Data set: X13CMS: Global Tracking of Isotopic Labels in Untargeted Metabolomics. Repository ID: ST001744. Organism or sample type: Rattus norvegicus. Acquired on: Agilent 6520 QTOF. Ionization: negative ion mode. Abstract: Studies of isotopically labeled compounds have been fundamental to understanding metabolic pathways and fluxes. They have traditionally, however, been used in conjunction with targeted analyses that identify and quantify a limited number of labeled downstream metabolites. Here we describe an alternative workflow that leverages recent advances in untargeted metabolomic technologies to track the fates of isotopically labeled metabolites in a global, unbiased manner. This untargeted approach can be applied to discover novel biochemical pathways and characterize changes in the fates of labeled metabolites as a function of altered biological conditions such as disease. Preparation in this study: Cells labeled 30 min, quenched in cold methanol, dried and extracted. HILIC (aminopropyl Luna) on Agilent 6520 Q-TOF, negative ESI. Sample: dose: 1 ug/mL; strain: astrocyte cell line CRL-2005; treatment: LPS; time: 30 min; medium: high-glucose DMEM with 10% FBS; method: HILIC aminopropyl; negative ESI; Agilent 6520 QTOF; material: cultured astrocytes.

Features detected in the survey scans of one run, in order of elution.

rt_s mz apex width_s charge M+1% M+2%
617 315.171 3.2e3 30 - - -
619 201.037 3.6e3 56 - - -
619 153.017 2.9e3 42 - - -
620 381.100 3.4e3 46 - - -
620 157.114 2.7e3 8 - - -
620 362.111 2.4e3 24 - - -
620 259.075 2.4e3 10 - - -
622 173.018 3.0e3 32 - - -
622 353.069 2.9e3 29 - - -
622 156.064 2.5e3 19 - - -
622 224.071 2.5e3 10 - - -
623 347.110 9.3e3 26 - - -
623 321.082 4.3e3 65 - - -
625 334.125 4.6e3 18 - - -
626 350.088 7.4e3 61 - - -
626 459.146 4.2e3 49 - - -
626 290.066 3.5e3 48 - - -
626 228.081 2.5e3 31 - - -
627 141.980 2.5e3 29 - - -
628 210.074 3.6e3 50 - - -
628 216.035 3.2e3 86 - - -
628 281.146 2.7e3 29 - - -
628 293.046 2.3e3 18 - - -
630 279.080 7.6e3 46 1 30 25
630 247.162 2.4e3 25 - - -
632 156.063 2.7e3 52 - - -
632 171.001 2.4e3 18 - - -
635 319.077 8.6e3 66 - - -
635 213.062 3.9e3 113 - - -
636 269.131 6.3e3 15 - - -
636 470.171 2.3e3 15 - - -
637 318.119 5.3e3 68 - - -
637 288.100 2.4e3 27 - - -
639 233.148 5.9e3 83 - - -
639 256.132 2.6e3 37 - - -
641 188.034 3.0e3 135 - - -
641 272.087 2.7e3 156 - - -
643 224.065 4.2e3 49 - - -
646 331.110 4.0e3 87 - - -
647 289.103 2.2e3 92 - - -
648 378.136 2.6e3 19 - - -
649 279.086 5.2e3 6 - - -
649 117.018 3.4e3 9 - - -
650 355.066 7.7e3 47 - - -
650 168.064 2.5e3 42 - - -
650 315.097 2.3e3 17 - - -
651 531.180 2.7e3 37 - - -
653 454.145 3.5e3 45 - - -
654 299.085 5.9e3 6 - - -
654 214.054 3.2e3 122 - - -
656 246.068 3.5e3 11 - - -
656 428.174 2.5e3 56 - - -
657 269.127 6.7e3 22 - - -
657 151.046 3.1e3 81 - - -
657 235.074 2.3e3 7 - - -
658 302.096 3.2e3 47 - - -
658 375.124 3.2e3 19 - - -
658 378.132 2.9e3 21 - - -
659 332.108 4.4e3 69 - - -
659 167.056 4.1e3 39 - - -
659 279.095 3.6e3 6 - - -
659 527.163 2.4e3 14 - - -
659 321.087 2.3e3 10 - - -
661 265.122 3.1e3 76 - - -
663 460.150 4.6e3 94 - - -
663 303.124 4.4e3 62 - - -
663 269.244 2.5e3 86 - - -
664 288.098 2.4e3 15 - - -
664 147.052 5.8e3 7 - - -
664 390.146 5.0e3 110 - - -
664 91.054 3.3e3 66 - - -
664 295.139 2.3e3 18 - - -
665 160.056 2.6e3 8 - - -
666 143.104 2.4e3 15 - - -
667 100.040 5.4e3 97 - - -
669 545.238 2.2e3 19 - - -
670 545.232 2.4e3 12 - - -
670 358.133 2.3e3 15 - - -
673 279.108 3.9e3 14 - - -
673 215.134 2.5e3 9 - - -
674 303.121 4.1e3 11 - - -
674 274.061 3.4e3 49 - - -
675 244.032 1.0e4 109 - - -
677 343.149 3.7e3 129 - - -
679 405.127 5.6e3 112 - - -
680 323.112 4.4e3 34 - - -
680 503.169 2.5e3 61 - - -
680 527.165 2.5e3 44 - - -
680 128.035 2.4e3 79 - - -
680 215.098 3.2e3 25 - - -
682 352.132 9.0e3 54 1 34 -
682 515.186 6.0e3 51 1 30 -
683 466.220 7.6e3 59 - - -
683 217.037 6.2e3 17 - - -
683 202.109 5.4e3 50 - - -
683 236.089 3.9e3 52 - - -
683 358.130 2.6e3 80 - - -
684 975.406 2.5e3 55 - - -
685 442.164 8.1e3 80 1 34 -
685 618.267 7.4e3 101 1 39 -
685 713.269 4.8e3 57 - - -
685 586.221 3.3e3 60 - - -
686 430.156 6.5e3 51 - - -
686 142.066 2.5e3 56 - - -
686 321.157 2.3e3 21 - - -
687 320.158 8.2e3 52 - - -
687 416.152 3.1e3 62 - - -
688 157.121 7.0e3 64 - - -
688 582.202 4.7e3 64 1 40 -
688 166.074 3.2e3 24 - - -
689 166.071 2.6e3 6 - - -
689 261.048 2.3e3 5 - - -
690 357.134 7.9e3 84 - - -
690 844.337 3.8e3 55 - - -
691 822.355 3.2e3 48 - - -
691 377.051 2.2e3 15 - - -
692 147.060 1.0e4 40 - - -
692 385.148 9.3e3 59 - - -
692 177.035 5.0e3 102 - - -
692 336.148 3.2e3 55 - - -
692 504.171 2.6e3 49 - - -
693 368.158 4.2e3 62 - - -
693 389.162 4.0e3 71 - - -
693 596.285 3.2e3 70 - - -
693 151.047 2.4e3 23 - - -
693 786.290 2.4e3 38 - - -
693 714.272 2.3e3 53 - - -
694 749.336 5.1e3 111 - - -
694 953.423 2.9e3 48 - - -
694 194.067 5.4e3 49 - - -
694 404.136 4.8e3 40 - - -
694 445.131 4.1e3 49 - - -
694 382.160 2.5e3 24 - - -
694 98.025 2.4e3 35 - - -
694 229.131 2.3e3 13 - - -
695 727.354 7.2e3 69 1 40 -
695 153.065 6.9e3 39 - - -
695 691.287 6.6e3 50 1 46 -
695 418.139 5.0e3 38 - - -
695 339.120 4.4e3 28 - - -
695 346.132 3.7e3 30 - - -
695 289.098 2.2e3 8 - - -
696 415.151 9.3e3 65 1 29 15
697 323.124 5.6e3 32 - - -
698 315.094 5.1e3 45 - - -
698 229.129 2.5e3 6 - - -
699 92.034 4.6e3 174 - - -
699 378.139 4.2e3 66 - - -
699 167.054 2.4e3 8 - - -
700 136.034 7.9e3 31 - - -
700 288.082 4.6e3 44 - - -
700 266.101 2.6e3 16 - - -
701 166.071 3.7e3 9 - - -
701 218.050 2.3e3 20 - - -
702 274.065 3.1e3 19 - - -
705 156.999 3.6e3 113 - - -
705 236.080 2.3e3 34 - - -
706 343.140 3.1e3 60 - - -
708 147.054 5.0e3 16 - - -
708 217.040 5.0e3 17 - - -
708 339.125 3.2e3 12 - - -
708 261.051 2.9e3 14 - - -
709 218.047 2.9e3 17 - - -
710 286.100 3.6e3 227 - - -
710 381.184 3.6e3 53 - - -
711 172.096 2.8e3 39 - - -
711 229.127 2.8e3 7 - - -
711 269.245 2.3e3 19 - - -
713 274.060 2.9e3 69 - - -
715 338.142 3.7e3 68 - - -
715 167.048 2.8e3 8 - - -
716 159.087 2.9e3 70 - - -
717 226.064 3.3e3 77 - - -
717 361.113 2.8e3 9 - - -
719 340.109 6.4e3 51 - - -
720 121.029 7.5e3 53 - - -
720 168.017 3.1e3 27 - - -
720 194.062 2.7e3 12 - - -
722 509.181 5.9e3 127 - - -
722 223.040 2.3e3 23 - - -
723 201.122 8.0e3 53 - - -
723 241.215 2.8e3 244 - - -
723 253.215 2.6e3 295 - - -
723 438.180 2.2e3 94 - - -
724 269.122 7.7e3 127 - - -
724 147.049 3.8e3 39 - - -
727 217.037 4.9e3 10 - - -
727 640.249 3.6e3 123 - - -
728 118.063 3.5e3 39 - - -
728 218.045 2.4e3 7 - - -
729 246.071 3.0e3 77 - - -
730 229.128 3.0e3 24 - - -
731 118.068 3.9e3 14 - - -
732 269.245 2.3e3 51 1 27 -
733 454.145 2.8e3 68 - - -
734 771.318 2.9e3 116 - - -
734 366.122 2.2e3 55 - - -
735 214.052 2.5e3 11 - - -
735 350.146 2.2e3 26 - - -
736 156.002 5.0e3 320 - - -
